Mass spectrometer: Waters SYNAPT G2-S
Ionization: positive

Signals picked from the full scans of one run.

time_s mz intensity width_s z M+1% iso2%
379 381.187 3.2e3 33 - - -
379 344.186 2.5e3 53 - - -
379 407.203 2.2e3 45 - - -
379 177.127 2.2e3 66 - - -
379 499.246 2.1e3 38 - - -
379 335.220 1.8e3 62 - - -
379 232.996 1.8e3 100 - - -
379 557.288 1.8e3 29 - - -
379 189.127 1.7e3 116 - - -
379 137.096 1.6e3 74 - - -
379 199.112 1.6e3 50 - - -
379 448.158 1.2e3 41 - - -
383 323.182 4.5e3 53 - - -
383 383.165 4.1e3 16 - - -
383 335.146 4.1e3 21 - - -
383 147.044 3.9e3 33 - - -
383 361.199 3.9e3 80 - - -
383 233.116 3.8e3 41 - - -
383 151.112 3.5e3 43 - - -
383 325.197 3.4e3 26 - - -
383 259.131 3.0e3 41 - - -
383 175.111 2.6e3 50 - - -
383 399.198 2.6e3 29 - - -
383 351.177 2.3e3 67 - - -
383 297.183 2.1e3 43 - - -
383 161.059 2.1e3 38 - - -
383 179.107 1.9e3 29 - - -
383 213.163 1.5e3 53 - - -
383 383.203 1.5e3 29 - - -
383 551.243 1.4e3 16 - - -
388 305.172 4.8e3 17 - - -
388 147.117 4.4e3 74 - - -
388 119.086 4.3e3 67 - - -
388 338.139 4.2e3 34 - - -
388 441.172 4.1e3 21 - - -
388 351.213 3.7e3 29 - - -
388 463.230 3.6e3 38 - - -
388 283.151 3.5e3 16 - - -
388 163.111 2.4e3 38 - - -
388 411.233 2.0e3 43 - - -
388 539.278 1.9e3 38 - - -
388 497.231 1.7e3 22 - - -
388 173.096 1.6e3 63 - - -
388 275.200 1.3e3 46 - - -
391 265.140 5.0e3 17 - - -
391 135.080 5.0e3 26 - - -
391 259.167 4.9e3 26 - - -
391 349.198 4.4e3 46 - - -
391 337.161 3.4e3 38 - - -
391 319.151 3.2e3 41 - - -
391 135.117 3.1e3 87 - - -
391 273.183 2.8e3 45 - - -
391 427.192 2.6e3 36 - - -
391 249.147 2.4e3 87 - - -
391 118.065 2.3e3 84 - - -
391 229.158 2.2e3 75 - - -
391 335.182 1.7e3 55 - - -
391 341.173 1.2e3 51 - - -
396 391.207 3.8e3 46 - - -
396 569.161 3.2e3 17 - - -
396 439.156 2.9e3 24 - - -
396 261.147 2.6e3 84 - - -
396 293.172 2.4e3 67 - - -
396 289.104 2.3e3 21 - - -
400 339.176 4.7e3 17 - - -
400 362.199 3.2e3 53 - - -
400 249.184 2.1e3 53 - - -
400 287.163 1.5e3 33 - - -
405 481.201 4.8e3 29 - - -
405 263.162 4.2e3 34 - - -
405 204.086 3.3e3 21 - - -
405 307.188 3.1e3 43 - - -
405 149.132 2.9e3 87 - - -
405 175.148 2.6e3 72 - - -
405 467.187 2.5e3 46 - - -
405 251.163 2.0e3 67 - - -
405 207.101 1.6e3 17 - - -
405 479.187 1.5e3 26 - - -
405 303.194 1.5e3 53 - - -
405 423.198 1.3e3 26 - - -
405 371.182 1.1e3 66 - - -
408 393.223 4.5e3 58 - - -
408 215.105 4.0e3 29 - - -
408 375.213 3.8e3 26 - - -
408 347.183 3.3e3 58 - - -
408 382.257 2.8e3 51 - - -
408 193.122 2.8e3 67 - - -
408 373.162 2.6e3 53 - - -
408 409.218 2.6e3 79 - - -
408 399.176 2.5e3 38 - - -
408 191.142 2.3e3 53 - - -
408 137.132 2.1e3 34 - - -
408 469.202 2.1e3 34 - - -
408 509.231 1.9e3 46 - - -
408 421.218 1.8e3 33 - - -
408 397.306 1.8e3 33 - - -
408 517.238 1.7e3 29 - - -
408 261.183 1.7e3 26 - - -
408 479.223 1.6e3 42 - - -
412 389.192 5.1e3 38 - - -
412 319.188 4.9e3 21 - - -
412 361.163 3.4e3 21 - - -
412 648.333 3.4e3 29 - - -
412 521.268 2.4e3 26 - - -
412 537.264 2.1e3 67 - - -
412 309.167 2.0e3 84 - - -
412 419.238 1.9e3 21 - - -
412 395.239 1.6e3 82 - - -
412 337.199 1.5e3 38 - - -
412 439.225 1.3e3 49 - - -
412 309.203 1.3e3 34 - - -
417 417.187 5.0e3 29 - - -
417 455.223 4.2e3 21 - - -
417 401.155 3.9e3 29 - - -
417 380.242 3.7e3 12 - - -
417 405.186 3.4e3 29 - - -
417 391.172 1.5e3 29 - - -
417 417.223 1.5e3 38 - - -
417 493.237 1.3e3 37 - - -
417 213.146 1.3e3 33 - - -
417 545.341 1.0e3 38 - - -
420 273.221 5.0e3 33 - - -
420 265.178 4.8e3 29 - - -
420 261.109 4.0e3 25 - - -
420 377.228 2.8e3 45 - - -
420 476.228 2.8e3 17 - - -
420 471.232 2.5e3 33 - - -
420 217.121 2.4e3 21 - - -
420 215.179 2.0e3 37 - - -
420 383.182 1.8e3 22 - - -
420 449.137 1.3e3 22 - - -
420 459.194 1.0e3 29 - - -
420 321.257 9.7e2 34 - - -
425 523.284 5.1e3 37 - - -
425 364.179 4.9e3 37 - - -
425 353.247 4.3e3 24 - - -
425 163.148 3.4e3 22 - - -
425 403.207 3.3e3 24 - - -
425 511.224 2.7e3 17 - - -
425 367.172 2.4e3 54 - - -
425 267.170 2.3e3 29 - - -
425 559.246 1.2e3 33 - - -
429 247.169 4.0e3 17 - - -
429 483.251 3.9e3 20 - - -
429 533.310 3.5e3 25 - - -
429 469.239 1.9e3 37 - - -
429 140.068 1.7e3 54 - - -
429 313.178 1.5e3 20 - - -
429 467.222 1.4e3 49 - - -
429 355.153 1.1e3 25 - - -
429 501.246 6.1e2 24 - - -
429 289.141 5.8e2 32 - - -
434 393.188 3.6e3 15 - - -
434 481.240 1.0e3 20 - - -
434 308.207 9.3e2 15 - - -
437 331.189 3.9e3 41 - - -
437 324.179 2.8e3 20 - - -
437 333.204 2.1e3 79 - - -
437 285.145 1.5e3 32 - - -
437 170.096 1.3e3 62 - - -
437 489.248 1.3e3 15 - - -
437 271.242 7.6e2 24 - - -
437 201.956 6.2e2 37 - - -
437 293.209 5.8e2 32 - - -
437 243.136 5.8e2 24 - - -
441 635.375 1.1e3 24 - - -
441 515.222 1.0e3 20 - - -
441 290.174 6.1e2 12 - - -
441 209.081 5.2e2 36 - - -
441 499.228 3.7e2 17 - - -
445 249.184 3.3e3 28 - - -
445 301.179 3.1e3 20 - - -
445 319.189 3.1e3 28 - - -
445 495.255 1.9e3 28 - - -
445 479.262 1.3e3 42 - - -
445 271.187 1.1e3 13 - - -
445 273.184 5.3e2 24 - - -
449 277.143 5.0e3 17 - - -
449 239.091 2.9e3 28 - - -
449 365.230 2.5e3 17 - - -
449 347.220 2.5e3 17 - - -
449 441.185 1.8e3 21 - - -
449 291.158 1.8e3 17 - - -
449 273.147 1.2e3 28 - - -
449 117.960 9.7e2 113 - - -
454 403.207 3.9e3 20 - - -
454 387.177 3.4e3 40 1 22 -
454 493.275 2.8e3 21 - - -
454 405.190 2.6e3 28 - - -
454 497.269 1.6e3 21 - - -
454 464.281 9.5e2 28 - - -
454 425.188 6.2e2 25 - - -
454 231.138 5.8e2 40 - - -
454 421.183 5.7e2 25 - - -
454 257.116 5.1e2 32 - - -
454 483.290 3.9e2 17 - - -
454 165.071 3.7e2 25 - - -
454 230.140 2.8e2 41 - - -
457 287.200 4.7e3 17 - - -
457 209.116 1.4e3 20 - - -
457 191.107 1.1e3 25 - - -
457 305.210 3.5e2 60 - - -
462 395.205 4.2e3 15 - - -
462 361.201 1.7e3 33 - - -
462 433.181 8.8e2 23 - - -
462 371.161 6.6e2 36 - - -
462 143.959 4.1e2 109 - - -
462 313.177 3.7e2 28 - - -
465 373.199 4.0e3 12 - - -
465 367.208 3.4e3 16 - - -
465 350.253 2.8e3 20 - - -
465 315.195 2.7e3 16 - - -
465 102.954 4.1e2 116 - - -
465 179.063 3.6e2 20 - - -
465 255.206 3.1e2 40 - - -
469 300.325 2.1e3 12 - - -
469 329.228 1.5e3 12 - - -
469 423.176 3.5e2 25 - - -
469 123.117 3.5e2 25 - - -
469 469.214 2.5e2 33 - - -
474 259.167 7.6e2 25 - - -
474 283.224 2.2e2 25 - - -
477 329.207 1.5e3 25 - - -
477 235.165 4.7e2 21 - - -
477 287.100 3.7e2 56 - - -
477 307.154 2.4e2 16 - - -
477 167.055 2.3e2 25 - - -
482 337.234 3.8e3 20 - - -
482 285.202 7.1e2 23 - - -
482 286.310 5.8e2 40 - - -
482 245.151 4.4e2 20 - - -
482 429.224 3.5e2 25 - - -
482 125.107 2.0e2 25 - - -
485 323.161 8.6e2 12 - - -
485 253.141 7.6e2 12 - - -
485 185.116 4.3e2 41 - - -
485 259.128 2.6e2 20 - - -
485 215.889 2.4e2 40 - - -
490 375.213 1.8e3 20 - - -
490 181.072 5.6e2 146 - - -
490 133.975 3.1e2 68 - - -
490 325.195 2.7e2 44 - - -
490 250.177 1.9e2 44 - - -
490 140.962 1.7e2 20 - - -
493 367.247 6.8e2 20 - - -
493 148.112 2.8e2 41 - - -
493 134.068 2.5e2 36 - - -
493 195.119 2.3e2 15 - - -
497 241.177 3.4e3 40 - - -
497 115.964 2.0e3 176 - - -
497 100.510 6.3e2 69 - - -
497 165.114 2.2e2 20 - - -
502 299.219 1.7e3 20 - - -
502 385.177 1.5e3 36 1 26 -
502 436.344 8.7e2 36 - - -
502 327.193 8.7e2 33 - - -
502 230.144 3.4e2 28 - - -
502 101.964 2.5e2 68 - - -
502 301.164 2.1e2 44 - - -
505 724.419 2.1e3 25 1 25 -
505 243.135 1.8e3 12 - - -
505 680.391 1.6e3 16 - - -
505 768.445 1.6e3 13 2 68 -
505 658.379 1.3e3 16 - - -
505 304.300 1.2e3 28 - - -
505 321.203 8.4e2 12 - - -
505 549.642 7.6e2 13 - - -
505 790.453 7.5e2 13 - - -
505 614.856 3.9e2 16 - - -
505 143.981 3.8e2 105 - - -
510 100.957 2.5e3 157 - - -
510 293.208 5.4e2 76 - - -
510 140.993 4.7e2 40 - - -
510 393.162 3.4e2 32 - - -
513 141.983 1.9e3 134 - - -
513 263.198 1.0e3 20 - - -
513 116.972 3.2e2 97 - - -
518 381.108 3.3e3 15 - - -
518 360.362 1.1e3 15 - - -
518 367.140 9.0e2 15 - - -
518 163.075 5.0e2 28 - - -
518 221.115 3.5e2 56 - - -
518 353.172 2.9e2 15 - - -
518 357.146 2.6e2 44 - - -
521 395.238 4.8e3 15 - - -
521 139.988 4.5e3 145 - - -
521 269.208 3.5e3 20 - - -
521 313.234 1.9e3 20 1 14 -
521 351.193 1.5e3 12 - - -
521 415.265 5.9e2 23 - - -
521 311.196 4.7e2 25 - - -
525 317.208 2.0e3 20 - - -
525 279.192 1.3e3 20 - - -
525 561.356 9.8e2 23 - - -
525 126.960 7.6e2 101 - - -
525 383.182 7.2e2 20 - - -
525 165.991 5.4e2 64 - - -
525 353.228 5.3e2 23 - - -
525 395.245 4.8e2 36 - - -
525 132.056 3.6e2 104 - - -
525 257.139 2.6e2 40 - - -
525 221.163 2.0e2 33 - - -
530 149.023 1.8e3 16 - - -
530 233.080 3.6e2 35 - - -
530 145.954 1.9e2 28 - - -
533 277.213 1.5e3 20 - - -
533 124.964 1.4e3 108 - - -
533 227.200 1.1e3 36 - - -
533 172.153 2.8e2 81 - - -
533 243.883 2.5e2 40 - - -
538 782.457 7.8e2 23 - - -
538 349.235 7.3e2 25 - - -
538 429.237 5.4e2 40 - - -
538 101.958 3.3e2 16 - - -
538 255.232 2.8e2 16 - - -
541 228.232 4.0e3 28 - - -
541 327.249 1.5e3 17 - - -
541 321.240 1.2e3 36 - - -
541 226.159 7.0e2 25 - - -
541 118.065 4.6e2 133 - - -
541 153.066 3.2e2 48 - - -
541 157.084 2.4e2 76 - - -
546 345.237 1.5e3 24 - - -
546 292.232 4.6e2 28 - - -
546 104.071 2.6e2 71 - - -
546 381.103 1.8e2 20 - - -
546 317.136 1.8e2 28 - - -
550 363.249 2.5e3 17 - - -
550 550.429 1.6e3 23 1 38 -
550 619.434 1.1e3 12 - - -
550 291.229 1.1e3 24 - - -
550 336.128 7.0e2 52 - - -
550 289.152 4.7e2 32 - - -
550 343.223 4.7e2 48 - - -
550 242.847 4.0e2 106 - - -
553 350.266 2.4e3 15 - - -
553 309.203 1.9e3 15 - - -
553 399.212 1.1e3 25 - - -
553 174.089 9.1e2 41 - - -
553 169.036 3.0e2 52 - - -
553 120.082 2.7e2 56 - - -
558 228.231 1.6e3 25 - - -
558 444.336 6.7e2 28 - - -
558 307.222 5.0e2 20 - - -
558 187.144 2.7e2 45 - - -
561 561.395 2.2e3 28 - - -
561 677.476 1.3e3 13 - - -
561 305.245 1.3e3 28 - - -
561 350.252 4.8e2 146 - - -
566 557.094 2.1e3 24 - - -
566 536.162 1.4e3 17 - - -
566 622.467 9.2e2 17 - - -
566 220.111 6.7e2 88 - - -
566 559.089 6.4e2 17 - - -
566 407.274 5.5e2 28 - - -
566 362.301 4.6e2 33 - - -
566 405.261 4.2e2 32 - - -
566 449.196 4.0e2 68 - - -
566 371.165 2.6e2 28 - - -
570 373.232 2.2e3 12 - - -
570 557.091 1.4e3 33 - - -
570 319.259 8.0e2 15 - - -
570 445.169 7.0e2 17 - - -
570 152.022 5.0e2 133 - - -
570 141.066 4.5e2 57 - - -
570 132.077 4.4e2 101 - - -
570 691.488 4.0e2 20 - - -
570 365.105 3.9e2 33 - - -
570 236.997 3.6e2 65 - - -
570 608.786 3.6e2 41 - - -
570 182.058 3.4e2 57 - - -
570 189.115 3.4e2 28 - - -
570 345.184 2.9e2 45 - - -
570 262.179 2.8e2 45 - - -
570 218.919 2.3e2 48 - - -
574 327.229 3.6e3 20 - - -
574 399.307 2.7e3 28 1 28 -
574 184.889 2.6e3 105 - - -
574 427.301 2.0e3 37 - - -
574 200.863 1.7e3 88 - - -
574 383.276 1.6e3 28 - - -
574 114.066 1.5e3 90 - - -
574 138.055 1.2e3 65 - - -
574 224.029 1.1e3 57 - - -
574 467.297 1.1e3 33 - - -
574 187.126 1.1e3 261 - - -
574 216.837 8.3e2 93 - - -
574 236.167 7.5e2 85 - - -
574 664.514 5.8e2 20 - - -
574 336.836 4.8e2 105 - - -
574 164.930 4.7e2 41 - - -
574 503.335 4.3e2 15 - - -
574 287.146 4.1e2 53 - - -
574 265.140 3.8e2 52 - - -
574 388.850 2.5e2 28 - - -
574 122.071 2.4e2 44 - - -
578 531.384 4.4e3 12 - - -
578 256.263 2.3e3 17 - - -
578 487.358 2.2e3 17 - - -
578 443.333 2.0e3 33 - - -
